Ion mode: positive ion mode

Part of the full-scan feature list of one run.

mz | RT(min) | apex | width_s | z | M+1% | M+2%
129.945 | 19.24 | 3.0e0 | 5 | - | - | -
254.892 | 19.25 | 4.1e0 | 3 | - | - | -
306.870 | 19.25 | 4.1e0 | 3 | - | - | -
107.948 | 19.26 | 1.1e1 | 6 | - | - | -
363.836 | 19.26 | 2.0e0 | 4 | - | - | -
130.967 | 19.29 | 5.5e1 | 6 | - | - | -
155.999 | 19.29 | 3.0e0 | 4 | - | - | -
147.054 | 19.31 | 8.1e0 | 3 | - | - | -
261.894 | 19.31 | 3.0e0 | 7 | - | - | -
119.056 | 19.31 | 9.1e0 | 5 | - | - | -
147.947 | 19.32 | 4.1e0 | 4 | - | - | -
303.079 | 19.33 | 8.1e0 | 5 | - | - | -
102.021 | 19.33 | 8.1e0 | 5 | - | - | -
140.958 | 19.33 | 5.1e0 | 3 | - | - | -
137.071 | 19.33 | 3.0e0 | 3 | - | - | -
133.952 | 19.34 | 7.0e0 | 3 | - | - | -
155.981 | 19.35 | 3.0e0 | 2 | - | - | -
158.846 | 19.35 | 2.0e0 | 5 | - | - | -
142.963 | 19.36 | 2.1e1 | 3 | - | - | -
100.930 | 19.36 | 6.5e0 | 6 | - | - | -
432.750 | 19.36 | 2.0e0 | 5 | - | - | -
114.989 | 19.38 | 6.1e0 | 3 | - | - | -
105.952 | 19.38 | 4.2e0 | 4 | - | - | -
298.812 | 19.38 | 2.0e0 | 3 | - | - | -
101.041 | 19.39 | 9.1e0 | 8 | - | - | -
128.024 | 19.39 | 2.0e0 | 5 | - | - | -
118.944 | 19.40 | 4.6e1 | 6 | - | - | -
106.994 | 19.41 | 6.3e0 | 5 | - | - | -
274.887 | 19.42 | 3.0e0 | 3 | - | - | -
139.970 | 19.42 | 2.7e1 | 5 | - | - | -
153.949 | 19.42 | 6.6e0 | 6 | - | - | -
103.965 | 19.42 | 4.1e0 | 3 | - | - | -
139.019 | 19.43 | 1.6e1 | 6 | - | - | -
100.923 | 19.44 | 4.9e0 | 6 | - | - | -
157.030 | 19.45 | 5.3e0 | 3 | - | - | -
